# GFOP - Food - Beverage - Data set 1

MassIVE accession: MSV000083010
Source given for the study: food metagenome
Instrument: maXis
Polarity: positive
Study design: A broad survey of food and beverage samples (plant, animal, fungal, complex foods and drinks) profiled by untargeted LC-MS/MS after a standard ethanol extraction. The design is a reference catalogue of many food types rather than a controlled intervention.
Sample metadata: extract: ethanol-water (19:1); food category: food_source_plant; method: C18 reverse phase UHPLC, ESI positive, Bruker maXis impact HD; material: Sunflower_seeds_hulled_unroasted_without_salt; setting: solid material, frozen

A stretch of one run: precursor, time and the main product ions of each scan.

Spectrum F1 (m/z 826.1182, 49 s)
# mass/charge	Intensity
188.071	236
205.097	145
622.028	1000
623.030	140

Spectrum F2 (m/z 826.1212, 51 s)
# mass/charge	Intensity
188.071	267
189.074	44
205.097	122
622.029	1000
623.032	148

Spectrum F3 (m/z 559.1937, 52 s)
# mass/charge	Intensity
146.061	106
159.091	47
188.071	1000
189.074	155
205.097	310
206.100	33

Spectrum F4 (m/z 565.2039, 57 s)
# mass/charge	Intensity
144.079	41
146.059	131
159.094	32
188.071	1000
189.076	142
205.097	305
206.103	68

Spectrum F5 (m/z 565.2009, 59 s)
# mass/charge	Intensity
146.058	117
147.068	36
159.090	44
188.070	1000
189.073	161
190.077	34
205.097	293
206.101	40
207.067	40

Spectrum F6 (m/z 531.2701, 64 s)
# mass/charge	Intensity
163.038	38
188.069	30
207.065	1000
208.068	129
221.080	110
266.139	532
267.143	65

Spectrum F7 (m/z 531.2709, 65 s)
# mass/charge	Intensity
188.067	31
207.065	1000
208.069	140
221.081	112
266.139	445
267.144	39
280.153	37

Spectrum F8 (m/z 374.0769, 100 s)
# mass/charge	Intensity
117.033	49
135.045	138
145.028	134
163.039	1000
164.043	111
189.009	36
203.024	37
215.053	58
255.019	56
273.029	85

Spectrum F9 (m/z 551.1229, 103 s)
# mass/charge	Intensity
135.045	68
145.027	41
163.040	1000
164.043	133
273.028	52
374.077	43
393.043	40
405.075	36
411.059	139
429.070	170

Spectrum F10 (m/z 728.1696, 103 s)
# mass/charge	Intensity
163.039	386
164.043	44
355.101	64
374.076	42
377.085	1000
378.088	126

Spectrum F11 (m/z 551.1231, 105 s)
# mass/charge	Intensity
135.044	43
145.029	57
163.040	1000
164.043	116
195.088	52
249.030	41
273.030	95
393.049	63
411.059	130
429.070	191

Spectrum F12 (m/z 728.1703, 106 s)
# mass/charge	Intensity
163.039	406
164.043	35
355.103	69
374.076	46
377.085	1000
378.088	131

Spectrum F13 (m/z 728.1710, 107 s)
# mass/charge	Intensity
163.039	419
164.043	42
355.102	68
374.076	42
377.084	1000
378.088	120

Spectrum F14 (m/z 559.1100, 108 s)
# mass/charge	Intensity
135.044	62
145.031	110
163.011	43
163.039	1000
164.042	105
252.980	58
337.096	45
377.083	144
378.987	61
409.021	252

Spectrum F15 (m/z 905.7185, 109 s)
# mass/charge	Intensity
163.039	1000
164.042	137
374.076	754
375.080	70
551.123	436
551.627	290
552.121	77
585.114	171
747.146	202
748.148	100

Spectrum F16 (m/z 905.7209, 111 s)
# mass/charge	Intensity
163.039	1000
164.041	92
374.076	839
551.126	553
551.625	319
552.126	139
567.101	67
585.110	198
747.143	263
748.150	106

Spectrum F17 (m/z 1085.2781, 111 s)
# mass/charge	Intensity
163.039	98
374.076	135
377.085	1000
378.088	191
379.087	38
551.124	156
551.627	80
552.126	34
747.145	31

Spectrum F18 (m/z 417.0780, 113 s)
# mass/charge	Intensity
135.044	146
145.030	86
163.040	1000
164.042	95
223.019	114
273.029	53
335.064	44
343.032	48
361.049	149
379.066	56

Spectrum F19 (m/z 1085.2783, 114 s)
# mass/charge	Intensity
163.038	106
374.077	109
377.084	1000
378.088	160
551.123	106
551.627	79
552.126	36
747.148	35

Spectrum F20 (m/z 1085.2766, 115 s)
# mass/charge	Intensity
163.039	129
374.076	116
377.085	1000
378.088	167
551.124	151
551.627	86
552.130	32
747.142	37

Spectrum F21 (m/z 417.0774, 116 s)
# mass/charge	Intensity
135.043	109
145.026	60
163.040	1000
164.039	124
223.018	86

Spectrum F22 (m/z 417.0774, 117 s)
# mass/charge	Intensity
135.046	161
145.029	189
163.039	1000
164.038	42
165.043	50
223.022	58
333.055	50
361.053	66

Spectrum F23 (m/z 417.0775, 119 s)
# mass/charge	Intensity
117.028	36
135.046	118
145.028	142
163.040	1000
164.045	75
171.000	35
223.016	68
323.074	36
343.037	53
379.059	40

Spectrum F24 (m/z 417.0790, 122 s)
# mass/charge	Intensity
135.045	204
145.030	136
163.039	1000
164.045	76
185.015	51
223.020	78
323.069	70
333.053	80
343.041	51
361.047	43

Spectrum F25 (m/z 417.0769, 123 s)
# mass/charge	Intensity
117.034	66
135.046	129
145.027	147
163.039	1000
164.040	89
223.021	80
299.045	55
323.060	48
361.051	55
379.063	72

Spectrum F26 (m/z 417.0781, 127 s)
# mass/charge	Intensity
135.045	140
145.029	101
163.040	1000
164.042	108
223.018	41
333.057	77
361.050	54
379.067	64

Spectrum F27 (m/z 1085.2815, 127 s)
# mass/charge	Intensity
163.039	126
374.076	121
377.085	1000
378.088	160
551.122	143
551.624	111
552.127	45
747.147	41

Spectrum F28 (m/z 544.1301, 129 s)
# mass/charge	Intensity
135.044	108
145.029	106
163.040	1000
164.041	57
327.067	46
351.062	155
353.050	51
361.045	90
379.068	79
395.087	55

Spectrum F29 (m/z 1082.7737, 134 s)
# mass/charge	Intensity
163.040	126
374.076	129
377.085	1000
378.089	150
551.124	161
551.626	94
747.149	38

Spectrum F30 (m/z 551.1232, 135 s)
# mass/charge	Intensity
135.045	65
145.029	53
163.039	1000
164.043	123
195.088	75
273.030	68
393.049	60
405.072	51
411.061	127
429.069	174

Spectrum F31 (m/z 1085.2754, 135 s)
# mass/charge	Intensity
163.040	123
374.076	129
377.085	1000
378.088	176
379.088	32
551.123	148
551.626	90
552.127	30
747.144	38

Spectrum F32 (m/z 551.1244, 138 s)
# mass/charge	Intensity
135.044	58
163.039	1000
164.041	77
195.087	59
249.030	43
273.027	69
393.050	44
405.069	53
411.061	140
429.072	142

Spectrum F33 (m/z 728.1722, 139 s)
# mass/charge	Intensity
163.039	362
164.043	42
355.103	58
374.076	42
377.085	1000
378.087	130

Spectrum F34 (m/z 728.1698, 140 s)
# mass/charge	Intensity
163.039	381
164.042	36
355.103	56
374.077	40
377.085	1000
378.088	133

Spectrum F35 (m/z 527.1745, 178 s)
# mass/charge	Intensity
231.079	32
317.084	56
393.126	56
508.141	40
525.170	1000
527.174	250

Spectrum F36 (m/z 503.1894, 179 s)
# mass/charge	Intensity
146.061	73
148.038	32
174.056	186
192.066	1000
193.069	109

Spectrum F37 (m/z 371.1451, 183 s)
# mass/charge	Intensity
135.047	125
145.030	83
146.061	146
163.039	1000
164.045	118
174.055	155
192.065	357
237.009	56

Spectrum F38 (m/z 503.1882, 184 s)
# mass/charge	Intensity
146.060	59
148.040	38
174.055	181
192.066	1000
193.069	127

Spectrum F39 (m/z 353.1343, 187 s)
# mass/charge	Intensity
117.034	55
135.046	132
145.030	87
147.041	109
163.039	1000
173.070	863
174.073	64
191.084	321

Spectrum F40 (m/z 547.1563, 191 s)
# mass/charge	Intensity
106.030	66
135.044	43
145.028	62
163.039	1000
164.042	106
165.065	146
211.071	121
367.113	76
385.128	146
529.144	73

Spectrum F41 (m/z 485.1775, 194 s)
# mass/charge	Intensity
115.039	35
173.071	641
174.071	53
191.081	1000
192.084	104
335.092	40
353.132	161
354.138	56
483.184	596

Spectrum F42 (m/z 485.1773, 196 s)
# mass/charge	Intensity
173.071	638
174.075	57
191.081	1000
192.084	116
353.133	119
354.144	32
483.183	510

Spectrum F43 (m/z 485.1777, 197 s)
# mass/charge	Intensity
163.041	93
173.071	592
174.074	95
191.082	1000
192.085	130
353.139	77
354.133	41
413.143	36
483.119	53
483.184	361

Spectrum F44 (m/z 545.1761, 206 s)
# mass/charge	Intensity
106.029	346
135.044	56
145.030	50
163.040	1000
164.042	124
191.082	228
365.136	146
383.147	249
384.145	48
543.240	75

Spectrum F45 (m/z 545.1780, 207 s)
# mass/charge	Intensity
106.029	358
107.033	44
135.044	66
145.030	40
163.039	1000
164.043	89
191.082	235
365.135	92
383.144	206
384.147	63

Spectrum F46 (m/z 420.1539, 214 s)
# mass/charge	Intensity
149.060	1000
150.063	72
175.112	94
187.112	37
203.107	188
204.109	41
219.018	42
221.117	62
237.029	57
383.170	84

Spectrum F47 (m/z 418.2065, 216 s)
# mass/charge	Intensity
149.059	1000
150.065	97
163.041	101
175.110	124
203.109	149
204.110	32
219.113	33
221.123	51
383.168	99

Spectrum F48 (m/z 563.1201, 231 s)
# mass/charge	Intensity
135.044	35
145.028	56
146.061	69
163.039	1000
164.043	90
172.038	73
230.043	82
337.092	123
359.074	170
411.060	40

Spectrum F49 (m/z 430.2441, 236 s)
# mass/charge	Intensity
115.040	133
123.118	120
159.066	183
161.062	44
176.092	53
203.070	41
216.123	1000
217.127	149
242.139	60
430.247	122

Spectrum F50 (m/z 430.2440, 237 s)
# mass/charge	Intensity
115.040	124
123.118	117
159.065	272
161.064	70
163.039	54
216.123	1000
217.129	124
249.075	51
271.057	66
430.246	138

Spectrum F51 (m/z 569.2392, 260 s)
# mass/charge	Intensity
145.028	49
163.040	1000
164.042	98
185.129	56
187.148	151
188.154	56
215.142	146
301.217	58
337.094	54
567.336	292

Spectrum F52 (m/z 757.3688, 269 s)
# mass/charge	Intensity
183.149	125
691.823	143
692.322	125
700.826	255
701.328	178
701.828	114
743.371	310
743.872	231
744.372	128
757.367	1000

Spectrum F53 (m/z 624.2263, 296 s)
# mass/charge	Intensity
477.990	47
540.005	106
558.017	35
622.029	1000

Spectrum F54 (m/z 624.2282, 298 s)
# mass/charge	Intensity
477.990	42
540.006	104
558.017	32
622.029	1000

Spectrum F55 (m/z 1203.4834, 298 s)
# mass/charge	Intensity
621.189	122
734.264	77
817.296	103
818.300	66
863.301	76
1158.472	65
1185.473	226
1186.482	101
1187.470	72
1203.481	1000

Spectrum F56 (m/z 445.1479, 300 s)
# mass/charge	Intensity
225.053	239
227.056	122
241.088	83
445.148	1000

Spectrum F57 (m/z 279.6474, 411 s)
# mass/charge	Intensity
104.107	497
112.992	203
131.001	194
136.932	281
154.942	273
172.952	216
180.958	212
184.074	1000
198.969	238
216.978	305

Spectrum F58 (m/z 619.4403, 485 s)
# mass/charge	Intensity
331.955	66
393.971	151
413.977	133
415.973	96
455.986	145
475.995	173
477.987	316
540.005	733
558.016	284
619.439	1000

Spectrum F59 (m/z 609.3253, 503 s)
# mass/charge	Intensity
127.038	16
321.131	17
397.227	17
405.188	19
419.205	20
507.255	105
508.260	24
521.273	80
522.277	22
609.326	1000

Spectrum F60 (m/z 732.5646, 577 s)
# mass/charge	Intensity
184.073	342
262.252	338
272.256	145
280.264	499
298.273	227
534.493	181
552.500	1000
553.500	352
570.509	428
571.519	158
